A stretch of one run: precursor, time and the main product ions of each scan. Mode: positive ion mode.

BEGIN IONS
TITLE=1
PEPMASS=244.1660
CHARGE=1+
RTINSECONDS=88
53.0394 1
55.0550 7
56.0503 2
57.0706 3
70.0658 100
71.0693 3
71.0736 17
72.0815 64
73.0846 2
82.0658 25
83.0737 1
84.0814 51
85.0655 12
88.0764 5
102.0919 6
112.0873 6
114.0918 12
130.0981 3
131.1182 27
132.1214 2
143.1058 5
167.1186 2
167.1418 9
184.1213 3
193.1451 1
199.1316 2
227.1392 9
END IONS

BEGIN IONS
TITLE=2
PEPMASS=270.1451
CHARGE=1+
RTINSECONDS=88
84.0815 5
94.0652 4
112.0761 11
130.0977 3
136.0867 5
152.0820 3
156.1134 5
158.0925 17
162.1029 8
176.1187 7
177.1261 8
178.0980 3
180.0771 3
180.1132 6
194.1292 30
198.0877 74
199.0900 3
206.0932 4
208.1451 4
211.0954 7
224.1034 100
224.1374 21
225.1068 5
238.1192 20
239.1267 69
240.1296 5
252.1350 14
270.1452 61
END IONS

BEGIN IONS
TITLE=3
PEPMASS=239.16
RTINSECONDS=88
83.0735 1
84.0813 1
110.0716 1
127.0869 1
142.1102 3
156.1134 4
157.0973 1
164.1184 2
165.1263 4
166.0977 4
166.1342 2
167.1055 2
168.1133 78
176.1185 1
181.1212 10
192.1134 19
192.1497 4
193.1169 4
194.1290 84
206.1293 2
207.1369 5
208.1447 22
209.1525 100
210.1598 2
239.1586 4
END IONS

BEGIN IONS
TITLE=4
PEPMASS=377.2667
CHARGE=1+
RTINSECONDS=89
81.0704 2
108.0812 3
110.0714 1
150.1028 14
156.1133 3
163.1106 11
176.1185 15
177.1214 1
190.1339 9
191.1418 21
192.1459 1
210.1604 10
222.1603 100
223.1637 8
END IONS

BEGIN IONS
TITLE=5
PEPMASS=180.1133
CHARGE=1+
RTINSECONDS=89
58.0658 1
68.0502 2
70.0658 3
83.0613 1
86.0605 1
93.0452 1
95.0610 1
108.0562 1
109.0639 7
110.0717 19
110.0968 1
111.0559 1
122.0715 1
135.0918 1
137.0949 1
138.1027 1
152.1184 3
162.1028 16
163.0869 4
163.1060 1
180.1134 100
END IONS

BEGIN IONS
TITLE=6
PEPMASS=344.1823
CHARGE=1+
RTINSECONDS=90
166.1343 2
184.1082 9
192.1492 2
197.1160 1
210.1239 14
224.1396 4
225.1473 23
226.1505 1
256.1658 100
257.1691 8
272.1242 8
298.1401 5
313.1630 1
344.1823 4
END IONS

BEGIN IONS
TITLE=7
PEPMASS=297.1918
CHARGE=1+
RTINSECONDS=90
72.0451 36
114.0921 11
124.0874 12
126.1027 12
141.1025 21
142.0868 13
155.1054 10
156.1135 43
162.1027 18
164.1187 24
167.1419 7
168.1134 58
169.1215 21
176.1183 7
177.1264 17
180.1133 8
186.1242 9
194.1295 11
208.1446 19
222.1606 33
223.1681 32
226.1183 8
226.1549 8
248.1637 17
265.1670 9
269.1976 40
279.1820 40
297.1926 100
END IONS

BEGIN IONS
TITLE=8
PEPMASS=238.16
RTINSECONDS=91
83.0496 2
84.0815 3
110.0716 3
124.0869 2
125.0949 2
126.1029 2
156.1135 21
164.1185 3
166.0977 19
172.1088 2
176.1185 3
178.1337 1
179.1055 4
192.1134 100
193.1171 8
206.1290 14
207.1370 30
208.1416 3
210.1605 2
END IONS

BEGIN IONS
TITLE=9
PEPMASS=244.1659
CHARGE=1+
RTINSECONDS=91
53.0394 1
55.0550 8
56.0502 4
57.0706 4
58.0660 4
70.0659 100
71.0736 20
72.0815 59
73.0847 2
82.0658 27
83.0737 3
84.0814 44
85.0654 13
88.0762 5
102.0918 7
114.0918 11
126.1030 9
131.1182 25
166.1340 6
167.1417 11
180.1128 1
184.1204 3
194.1294 1
195.1369 5
226.1554 22
227.1393 8
227.1593 1
244.1657 9
END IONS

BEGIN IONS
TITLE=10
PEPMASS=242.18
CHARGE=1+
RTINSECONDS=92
110.0716 2
111.0751 1
124.0873 2
125.0908 1
125.0949 1
126.0983 1
143.1143 1
156.1133 1
157.1173 1
168.1134 27
169.1170 50
170.1193 6
181.1212 3
182.1250 7
194.1292 23
195.1324 100
196.1351 12
208.1449 2
209.1496 23
210.1558 70
211.1588 11
242.1764 22
END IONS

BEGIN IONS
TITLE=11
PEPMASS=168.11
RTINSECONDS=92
57.0706 1
58.0659 2
67.0550 1
84.0563 51
85.0596 1
85.0654 2
112.0511 1
124.0872 21
125.0906 1
141.0546 1
150.1027 1
168.1134 100
END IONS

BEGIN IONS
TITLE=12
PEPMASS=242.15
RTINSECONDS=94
110.0718 5
124.0871 3
125.0957 6
152.1180 1
166.1345 8
167.1416 3
168.1136 27
169.1172 47
170.0924 6
170.1190 4
182.1247 7
194.1292 22
195.1326 100
196.1089 10
196.1349 11
208.1457 1
209.1493 23
210.1560 70
211.1319 3
211.1585 9
242.1504 12
END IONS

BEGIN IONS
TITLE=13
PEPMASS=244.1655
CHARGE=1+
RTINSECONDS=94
55.0550 8
70.0659 100
71.0736 19
72.0815 57
82.0658 26
83.0735 5
84.0814 46
85.0654 12
102.0918 6
110.0718 10
111.0753 8
114.0917 11
124.0874 5
125.0956 15
126.0985 13
131.1182 22
153.1225 5
166.1343 9
167.1378 31
168.1457 10
170.0928 15
171.0965 22
196.1086 10
197.1120 45
198.1132 5
211.1280 11
212.1348 13
227.1397 7
END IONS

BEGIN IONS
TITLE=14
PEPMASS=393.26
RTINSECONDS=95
82.0656 2
97.0638 1
110.0716 3
124.0758 1
125.0949 3
126.1030 4
150.1026 2
156.1135 19
164.1185 3
166.0977 4
178.1342 2
179.1418 7
192.1134 10
196.1451 2
206.1290 4
207.1370 18
208.1417 1
238.1554 100
239.1583 8
331.2246 3
END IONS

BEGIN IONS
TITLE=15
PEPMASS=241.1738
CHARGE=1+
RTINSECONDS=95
84.0560 1
110.0717 4
124.0873 3
125.0952 4
127.0872 1
142.1102 2
156.1136 1
165.1260 1
166.1343 2
168.1134 69
169.1171 9
170.0926 2
181.1213 8
182.1253 1
194.1291 100
195.1326 17
196.1083 2
208.1448 16
209.1525 63
210.1561 14
241.1742 21
END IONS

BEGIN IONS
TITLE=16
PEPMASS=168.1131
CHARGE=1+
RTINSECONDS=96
57.0707 1
84.0563 48
85.0597 1
85.0654 2
112.0510 1
124.0873 21
125.0909 1
150.1026 2
168.1134 100
END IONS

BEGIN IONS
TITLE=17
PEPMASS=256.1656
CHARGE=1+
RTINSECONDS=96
82.0658 3
84.0813 2
102.0918 5
112.0875 6
124.0873 9
125.0951 8
128.0821 2
144.1133 18
154.0981 5
156.1134 27
157.1212 29
164.1184 2
165.1263 3
166.1342 9
178.1338 4
184.1083 69
185.1125 3
196.1443 3
197.1164 10
210.1240 97
210.1591 3
211.1278 6
211.1681 9
224.1396 17
225.1473 68
225.1711 13
226.1513 6
256.1659 100
END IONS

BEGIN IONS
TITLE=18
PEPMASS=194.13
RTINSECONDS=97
57.0455 1
58.0658 1
64.9796 1
67.0549 1
82.0657 1
84.0815 1
85.0655 1
110.0717 55
111.0752 2
138.0665 1
150.1028 16
166.1339 2
176.1185 3
180.1133 1
194.1291 100
END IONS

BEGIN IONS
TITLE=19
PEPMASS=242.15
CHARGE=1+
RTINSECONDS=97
110.0716 4
124.0875 2
125.0947 4
166.1345 4
168.1134 29
169.1172 47
170.0927 4
170.1182 4
181.1208 1
182.1250 8
194.1293 19
195.1327 100
196.1092 5
196.1348 9
208.1448 1
209.1494 21
210.1560 65
211.1319 1
211.1585 8
242.1501 7
END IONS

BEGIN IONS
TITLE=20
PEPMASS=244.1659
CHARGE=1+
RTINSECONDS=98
55.0551 8
70.0659 100
71.0736 18
72.0815 60
82.0658 25
84.0814 48
85.0654 14
88.0763 3
102.0922 7
114.0918 15
131.1182 24
166.0977 4
167.1388 5
170.0927 4
170.1191 4
171.0958 4
171.1212 4
188.1109 3
192.1131 7
195.1328 4
196.1351 4
197.1121 7
197.1373 6
210.1552 4
211.1303 4
212.1603 6
224.1398 5
227.1398 7
END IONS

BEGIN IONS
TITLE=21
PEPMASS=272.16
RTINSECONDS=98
58.0659 48
70.0657 3
82.0657 6
83.0735 4
84.0561 5
84.0812 3
97.0639 3
110.0717 28
112.0761 6
114.0915 3
124.0873 13
125.0951 28
126.1030 49
156.1134 46
157.0975 17
166.1341 100
167.1420 57
168.1133 3
168.1452 3
196.1447 7
199.1304 4
200.1034 26
226.1190 16
226.1541 5
237.1239 4
240.1347 9
241.1414 3
272.1609 90
END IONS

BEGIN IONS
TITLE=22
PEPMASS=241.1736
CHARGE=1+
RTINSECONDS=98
110.0716 3
124.0872 4
125.0952 3
127.0867 1
142.1106 1
156.1134 1
168.1134 68
169.1171 11
181.1212 9
182.1250 2
194.1291 100
195.1326 21
208.1448 15
209.1525 67
210.1561 16
241.1742 27
END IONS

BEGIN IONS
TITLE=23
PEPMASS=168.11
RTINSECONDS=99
57.0708 1
64.9704 1
67.0550 1
69.0454 1
84.0563 44
85.0596 1
85.0654 2
112.0509 1
124.0873 18
124.1122 1
125.0907 1
126.1026 1
150.1027 1
168.1134 100
END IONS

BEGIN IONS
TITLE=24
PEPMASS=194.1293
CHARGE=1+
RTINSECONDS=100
55.0551 3
56.0502 1
57.0455 1
67.0422 1
68.0502 2
70.0658 3
82.0658 44
83.0690 2
83.0737 1
84.0814 2
94.0659 1
97.0766 1
109.0764 1
110.0717 37
113.0716 1
122.0969 5
124.0871 1
124.1125 3
125.0712 4
134.0969 1
150.1028 12
151.1233 12
166.1343 2
167.1182 2
176.1181 3
177.1026 1
180.1135 2
194.1292 100
END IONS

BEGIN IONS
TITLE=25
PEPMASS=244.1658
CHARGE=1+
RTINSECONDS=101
53.0394 1
55.0551 9
56.0503 3
57.0707 3
70.0659 100
71.0736 21
72.0815 63
73.0850 1
82.0658 29
83.0737 1
84.0814 51
85.0654 12
88.0764 3
102.0919 6
114.0918 11
131.1183 25
167.1182 2
184.1215 3
227.1394 10
END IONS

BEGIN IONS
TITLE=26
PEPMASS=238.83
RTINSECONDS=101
110.0716 2
124.0872 3
125.0951 3
126.1028 1
142.1103 1
150.1028 2
156.1134 4
164.1183 2
166.0977 2
168.1134 66
176.1185 6
180.1135 2
181.1212 8
184.1085 1
188.1108 1
192.1134 4
193.1206 1
194.1291 100
203.1345 2
206.1296 1
207.1369 2
208.1447 19
209.1525 74
210.1597 1
211.1316 2
216.1423 3
224.1395 3
225.1471 1
END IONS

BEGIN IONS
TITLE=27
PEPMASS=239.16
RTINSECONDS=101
110.0713 2
124.0869 3
125.0948 3
142.1100 2
150.1026 1
156.1131 3
164.1178 1
166.0975 1
168.1130 67
176.1180 4
180.1127 1
181.1208 8
192.1127 2
194.1287 100
201.1180 1
208.1443 18
209.1521 74
211.1311 2
216.1418 1
224.1391 2
225.1469 1
END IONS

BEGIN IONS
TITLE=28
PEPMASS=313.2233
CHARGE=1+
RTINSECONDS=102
58.0659 5
124.0870 8
128.0822 13
142.0977 60
166.1339 11
178.1341 4
181.1208 7
182.1291 36
184.1447 5
194.1288 6
195.1374 5
196.1446 10
198.1241 13
199.1319 8
200.1396 76
201.1428 4
212.1395 8
213.1475 58
237.1840 17
240.1352 4
240.1709 4
245.1371 6
263.1872 9
266.1867 12
267.1945 15
277.2022 4
295.2132 22
313.2239 100
END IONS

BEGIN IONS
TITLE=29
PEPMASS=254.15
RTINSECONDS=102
55.0550 7
70.0658 4
82.0658 100
83.0690 3
83.0736 9
94.0657 4
122.0970 3
124.1124 6
125.0713 5
127.0870 6
151.1232 14
157.0972 4
179.1187 5
182.0929 3
184.1088 3
194.1292 11
195.1365 5
196.1082 6
208.1083 14
208.1441 6
209.1161 8
216.1239 3
219.1290 9
222.1242 3
223.1316 5
226.1554 12
232.1373 14
254.1507 12
END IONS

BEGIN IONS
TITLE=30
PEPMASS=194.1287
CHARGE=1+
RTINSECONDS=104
55.0549 9
58.0658 3
67.0422 2
68.0500 3
70.0656 8
82.0655 100
83.0687 3
83.0734 3
94.0654 4
100.1124 4
108.0809 2
109.0759 4
110.0714 20
113.0710 2
122.0964 11
124.1119 8
125.0708 11
134.0965 2
149.0955 3
150.1023 7
151.1227 33
152.1265 2
166.1332 3
167.1180 3
176.1182 2
177.1028 5
180.1131 2
194.1286 94
END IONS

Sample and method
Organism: Euphorbiaceae
Mass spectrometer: Q-Exactive Plus
Preparation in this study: Crude EtOAc extracts of plant material; Q-Exactive Plus, data-dependent MS2, positive ionisation mode.
Method: Q-Exactive Plus, ddMS2, positive mode
Setting: New Caledonia
Extract: ethyl acetate
Material: plant crude extract
Title: New Caledonian Euphorbiaceae part1
